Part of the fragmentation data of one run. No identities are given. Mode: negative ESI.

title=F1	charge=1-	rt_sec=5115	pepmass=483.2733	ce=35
# m/z;rel. int.
391.258;3
255.303;100
227.077;5
153.041;4

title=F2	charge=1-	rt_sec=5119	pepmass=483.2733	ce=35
# m/z;rel. int.
391.333;2
255.249;100
227.090;4
153.036;5

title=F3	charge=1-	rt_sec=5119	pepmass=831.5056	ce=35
# m/z;rel. int.
786.689;12
785.591;5
782.271;6
772.459;38
771.482;45
742.701;7
576.441;24
575.251;24
572.399;32
571.389;27
554.339;100
553.290;97
551.387;6
530.280;4
414.143;4
413.109;11
409.175;11
392.294;46
391.274;71
315.242;5
309.687;4
298.135;14
297.226;35
278.238;16
277.228;40
256.302;37
242.054;5
241.004;48

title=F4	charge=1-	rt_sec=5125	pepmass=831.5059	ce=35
# m/z;rel. int.
786.347;2
772.507;22
771.505;25
594.520;4
593.283;4
576.400;16
575.377;32
572.374;14
571.179;11
554.417;48
553.318;100
414.391;5
413.318;8
392.341;22
391.295;53
298.204;3
297.175;15
256.263;19
255.293;63
253.003;3
241.956;3
241.101;20

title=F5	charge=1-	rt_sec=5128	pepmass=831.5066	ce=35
# m/z;rel. int.
794.881;2
771.478;34
770.474;100
575.364;18
571.332;20
553.407;78
413.248;5
409.344;4
391.195;41
315.191;2
297.086;11
279.212;3
277.302;15
259.018;2
255.224;43
241.144;13

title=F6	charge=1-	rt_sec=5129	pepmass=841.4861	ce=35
# m/z;rel. int.
823.385;9
822.737;7
805.438;21
798.047;3
796.624;7
795.579;4
782.305;6
779.222;5
757.426;7
751.459;5
647.327;54
629.191;24
628.570;9
609.241;100
591.222;93
581.236;7
573.252;3
483.506;3
415.459;4
397.705;4
397.086;68
379.167;75
357.237;7
319.113;4
283.312;11
275.341;5
249.075;5
235.122;4

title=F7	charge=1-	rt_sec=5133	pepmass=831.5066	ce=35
# m/z;rel. int.
795.334;2
771.552;30
770.454;100
575.273;22
571.356;22
553.337;83
413.218;10
409.260;4
391.252;35
315.096;2
309.269;4
297.034;14
277.328;16
255.312;44
241.013;14

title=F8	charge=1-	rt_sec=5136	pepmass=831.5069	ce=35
# m/z;rel. int.
813.374;2
795.257;4
793.077;2
771.676;17
770.611;100
593.435;2
575.211;16
571.389;22
553.423;88
551.323;2
545.269;3
413.307;8
409.312;5
391.263;56
315.289;4
297.125;10
279.249;4
277.295;15
255.233;44
253.277;2
241.148;15

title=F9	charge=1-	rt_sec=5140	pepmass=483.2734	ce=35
# m/z;rel. int.
391.327;3
255.259;100
226.960;5
152.948;5

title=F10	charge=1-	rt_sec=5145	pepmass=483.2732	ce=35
# m/z;rel. int.
391.229;3
255.292;100
227.059;4
153.022;5

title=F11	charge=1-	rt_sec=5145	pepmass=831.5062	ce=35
# m/z;rel. int.
814.430;3
786.043;4
772.558;41
771.428;17
764.102;3
594.381;4
593.503;5
576.441;14
575.325;22
572.462;24
571.288;32
554.481;73
553.353;100
546.714;4
481.588;3
414.504;9
413.323;10
392.257;45
391.260;75
315.224;5
309.194;5
298.190;5
297.075;21
278.150;6
277.211;25
256.250;16
255.296;68
241.091;37

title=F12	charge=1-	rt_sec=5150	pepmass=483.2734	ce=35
# m/z;rel. int.
391.257;3
255.224;100
227.097;4
152.951;5

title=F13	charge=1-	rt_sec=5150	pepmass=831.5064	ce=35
# m/z;rel. int.
798.223;3
796.404;4
772.494;29
771.405;28
770.705;3
742.380;4
640.973;4
594.542;4
593.229;3
576.386;31
575.288;39
572.475;15
571.321;31
554.383;70
553.306;100
545.219;3
485.262;3
414.324;7
413.249;12
392.322;21
391.273;66
315.168;5
298.091;10
297.087;25
277.326;28
255.244;75
242.227;7
241.027;20

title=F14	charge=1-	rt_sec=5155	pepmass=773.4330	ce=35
# m/z;rel. int.
758.617;69
755.513;31
743.863;23
742.712;23
737.404;27
728.875;31
727.274;100
712.521;30
709.168;30
705.175;78
695.189;47
693.185;33
685.175;25
669.207;40
654.434;33
640.663;73
576.203;62
561.756;21
537.298;90
516.325;24
503.412;29
501.158;23
477.026;23
415.659;27
413.136;25
383.405;41
307.232;28
224.160;46

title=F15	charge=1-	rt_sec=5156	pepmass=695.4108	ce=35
# m/z;rel. int.
677.170;28
650.964;4
631.030;85
463.251;12
462.158;20
461.251;13
445.234;5
444.167;5
443.259;2
441.367;11
433.305;32
432.061;5
423.680;2
416.311;4
415.260;73
405.297;3
279.266;100
277.306;4
253.133;3
249.214;7
209.043;2

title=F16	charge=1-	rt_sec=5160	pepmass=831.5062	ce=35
# m/z;rel. int.
795.235;4
771.474;20
770.485;100
593.301;3
575.307;20
571.317;23
553.375;68
413.276;8
391.281;39
327.290;2
297.073;13
277.161;17
253.219;2
241.071;11

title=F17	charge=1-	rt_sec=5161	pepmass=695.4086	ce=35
# m/z;rel. int.
677.592;11
676.915;20
652.033;2
648.850;3
631.017;84
532.335;3
463.222;11
462.281;11
461.316;13
445.308;4
444.144;3
443.498;3
441.459;9
433.279;33
415.239;72
413.473;5
281.249;3
279.315;100
278.157;2
253.204;2
249.304;9
208.958;3

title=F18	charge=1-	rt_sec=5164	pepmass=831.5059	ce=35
# m/z;rel. int.
795.045;5
771.591;28
770.448;100
593.205;2
575.321;29
571.392;26
553.262;96
413.300;9
391.332;41
315.260;3
309.238;2
297.118;14
279.287;2
277.312;26
255.294;56
241.050;19

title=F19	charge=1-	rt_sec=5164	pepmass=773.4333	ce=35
# m/z;rel. int.
755.683;25
752.892;15
751.545;17
740.520;12
737.469;9
728.933;100
727.728;32
719.595;9
705.377;8
695.652;9
695.014;52
684.999;12
669.225;8
649.612;13
642.975;16
617.696;16
615.380;17
537.394;36
463.408;12
447.966;11
445.058;12
443.784;17
335.347;8
331.284;8
323.102;9
293.359;18
289.177;10
283.228;17

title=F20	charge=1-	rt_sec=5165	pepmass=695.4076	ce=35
# m/z;rel. int.
677.846;3
677.055;23
651.356;4
631.008;79
463.255;10
462.356;6
461.284;6
444.312;3
443.401;2
441.389;9
433.267;33
415.346;81
414.172;7
279.283;100
253.078;3
227.109;2
209.214;6

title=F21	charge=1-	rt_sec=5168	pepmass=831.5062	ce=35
# m/z;rel. int.
795.408;3
771.479;19
770.505;100
593.534;2
575.352;17
571.401;17
553.373;83
551.156;3
413.258;6
409.329;5
391.327;44
315.061;2
297.098;13
277.259;22
255.246;47
253.120;3
240.978;14

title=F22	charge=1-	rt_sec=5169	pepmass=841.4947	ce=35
# m/z;rel. int.
827.231;12
823.193;35
803.515;71
799.239;22
797.667;38
795.542;52
783.470;16
781.471;25
767.603;16
764.422;100
740.055;29
665.524;20
634.258;66
610.353;15
591.561;71
579.699;21
573.536;30
563.038;98
497.177;16
319.998;13
249.232;40
243.187;20

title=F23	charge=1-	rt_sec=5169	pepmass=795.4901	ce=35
# m/z;rel. int.
749.282;12
730.907;100
651.234;3
563.376;8
559.448;16
545.330;29
485.008;9
327.276;21
309.257;16
291.256;16
253.167;30
249.256;21

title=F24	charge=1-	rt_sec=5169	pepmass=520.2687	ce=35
# m/z;rel. int.
502.399;3
501.422;4
433.233;100
152.963;6

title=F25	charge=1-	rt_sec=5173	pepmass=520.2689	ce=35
# m/z;rel. int.
502.487;3
501.442;4
433.339;100
152.997;8

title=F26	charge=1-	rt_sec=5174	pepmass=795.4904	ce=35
# m/z;rel. int.
749.227;12
730.991;100
563.284;8
559.498;12
545.345;22
539.470;3
485.126;5
327.346;15
309.309;13
253.167;20
249.280;15

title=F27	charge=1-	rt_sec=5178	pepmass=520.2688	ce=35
# m/z;rel. int.
502.511;2
501.513;4
433.353;100
152.969;8

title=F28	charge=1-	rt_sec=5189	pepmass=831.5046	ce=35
# m/z;rel. int.
771.552;26
770.448;79
769.847;7
593.350;2
575.376;17
571.303;19
553.373;100
413.187;7
391.278;47
297.127;15
277.282;19
255.261;57
240.940;15

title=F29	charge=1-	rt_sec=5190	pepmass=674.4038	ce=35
# m/z;rel. int.
630.321;3
476.403;43
475.791;6
458.381;3
412.276;3
411.218;2
392.363;3
279.349;100
215.230;94

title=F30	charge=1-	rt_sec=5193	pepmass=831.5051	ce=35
# m/z;rel. int.
771.496;26
770.453;98
593.293;2
575.321;21
571.378;22
553.400;100
413.196;7
409.361;3
391.348;45
315.194;3
297.130;13
277.318;21
255.225;50
241.030;20

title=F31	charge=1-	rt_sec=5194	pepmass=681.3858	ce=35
# m/z;rel. int.
663.371;6
449.251;100
431.255;23
279.311;3
253.092;6
249.195;29
235.141;2
213.181;7

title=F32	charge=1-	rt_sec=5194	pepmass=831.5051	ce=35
# m/z;rel. int.
813.930;2
786.566;5
772.508;12
771.503;11
770.682;4
642.189;2
593.261;6
576.450;10
575.300;18
572.300;16
571.283;32
554.402;84
553.261;100
414.344;3
413.302;13
410.345;3
409.172;2
392.358;33
391.293;58
315.054;3
297.150;19
279.052;3
278.229;4
277.342;23
258.951;2
256.267;19
255.283;59
241.050;31

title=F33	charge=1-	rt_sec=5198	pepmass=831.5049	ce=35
# m/z;rel. int.
771.529;30
770.461;95
593.435;4
575.433;23
571.377;23
553.378;100
413.307;8
409.370;5
391.232;49
297.053;17
277.294;21
241.054;15

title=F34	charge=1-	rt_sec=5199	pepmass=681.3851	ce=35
# m/z;rel. int.
663.154;4
449.298;100
431.161;22
286.878;2
253.192;6
249.306;27
235.217;5
213.180;9

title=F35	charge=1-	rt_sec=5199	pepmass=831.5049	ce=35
# m/z;rel. int.
774.743;2
772.671;10
771.632;14
576.457;15
575.353;19
572.427;18
571.327;30
554.448;71
553.342;100
413.151;9
410.313;2
409.252;2
392.263;23
391.207;61
315.312;2
298.182;4
297.145;15
278.294;8
277.221;23
256.271;22
255.321;51
242.222;4
241.098;25

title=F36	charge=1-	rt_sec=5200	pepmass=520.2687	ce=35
# m/z;rel. int.
502.464;6
501.415;6
476.395;3
475.247;2
433.335;100
152.983;9

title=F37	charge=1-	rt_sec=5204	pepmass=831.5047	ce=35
# m/z;rel. int.
786.488;3
772.599;11
771.638;11
770.681;4
640.646;3
593.630;4
576.364;14
575.375;22
572.416;14
571.219;18
554.377;37
553.318;100
552.165;3
501.333;3
414.330;4
413.106;7
409.222;4
392.320;22
391.246;50
297.097;27
278.280;14
277.242;31
259.089;5
255.320;51
242.071;3
241.026;21

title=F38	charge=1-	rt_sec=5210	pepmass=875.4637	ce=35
# m/z;rel. int.
857.265;9
855.117;11
833.822;4
831.120;7
829.198;100
815.774;17
814.652;8
811.418;12
777.392;8
773.392;10
768.655;7
763.215;5
731.503;8
713.000;7
706.227;6
705.399;11
675.436;4
657.370;8
643.169;4
577.355;12
378.976;10
343.218;7
311.123;12

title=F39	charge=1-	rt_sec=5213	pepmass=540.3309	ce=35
# m/z;rel. int.
480.374;100

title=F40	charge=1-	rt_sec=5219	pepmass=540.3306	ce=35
# m/z;rel. int.
480.400;100

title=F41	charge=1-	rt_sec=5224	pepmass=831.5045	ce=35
# m/z;rel. int.
771.487;28
770.433;75
593.585;3
575.265;20
571.344;23
553.325;100
413.244;15
409.362;3
391.339;46
297.032;14
277.315;19
255.261;42
241.079;14

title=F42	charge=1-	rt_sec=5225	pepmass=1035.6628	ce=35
# m/z;rel. int.
1016.996;57
975.096;78
961.747;100
872.553;68
871.737;57
704.646;42

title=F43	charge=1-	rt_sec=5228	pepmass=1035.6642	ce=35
# m/z;rel. int.
1006.857;27
996.177;36
988.945;100
954.572;79
869.770;69
855.020;42
726.363;42
690.275;65
480.673;36

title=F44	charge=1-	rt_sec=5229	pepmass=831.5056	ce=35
# m/z;rel. int.
771.553;22
770.492;100
575.318;22
571.472;25
553.332;81
413.188;9
409.444;3
391.273;44
315.037;4
297.093;19
277.276;16
255.279;44
241.072;12

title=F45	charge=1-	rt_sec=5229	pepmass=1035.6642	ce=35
# m/z;rel. int.
963.105;26
804.574;68
703.993;30
637.356;43
301.699;100

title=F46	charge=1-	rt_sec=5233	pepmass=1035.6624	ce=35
# m/z;rel. int.
919.155;18
914.742;17
887.205;100
867.155;30
842.655;24
780.044;18
725.537;23
705.661;26
704.632;46
703.673;27
566.098;22
540.609;12
539.937;42

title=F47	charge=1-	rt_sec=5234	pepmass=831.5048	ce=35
# m/z;rel. int.
771.457;24
770.481;100
769.700;7
593.490;3
575.366;24
571.422;23
553.348;98
413.285;9
391.292;56
315.141;2
297.094;17
277.281;26
259.037;2
241.083;23

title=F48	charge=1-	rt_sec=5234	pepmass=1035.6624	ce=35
# m/z;rel. int.
976.383;54
890.593;41
867.557;100
481.559;59
312.320;36

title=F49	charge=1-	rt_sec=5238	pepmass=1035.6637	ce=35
# m/z;rel. int.
1017.118;100
991.944;40
851.592;34
788.247;45
719.634;32
692.175;22
637.538;24
480.489;30
383.283;22

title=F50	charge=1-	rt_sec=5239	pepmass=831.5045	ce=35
# m/z;rel. int.
786.570;8
772.330;11
771.367;22
767.173;4
667.020;3
594.470;3
593.222;2
576.512;9
575.449;31
572.448;19
571.190;29
554.392;77
553.290;100
414.374;3
413.369;8
392.279;27
391.314;56
315.125;4
298.014;3
297.076;26
278.171;11
277.259;36
259.059;2
256.314;20
255.226;72
242.165;2
241.062;23

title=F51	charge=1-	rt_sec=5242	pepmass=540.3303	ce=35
# m/z;rel. int.
480.376;100

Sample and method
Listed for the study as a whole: Petroselinum crispum, blank sample
Mass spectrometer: LTQ-FT (Thermo Fisher Scientific)
Sample: organism: Petroselinum crispum; tissue: shoot; cultivar: Paramount
Study: LC-MS analysis of parsley
Accession: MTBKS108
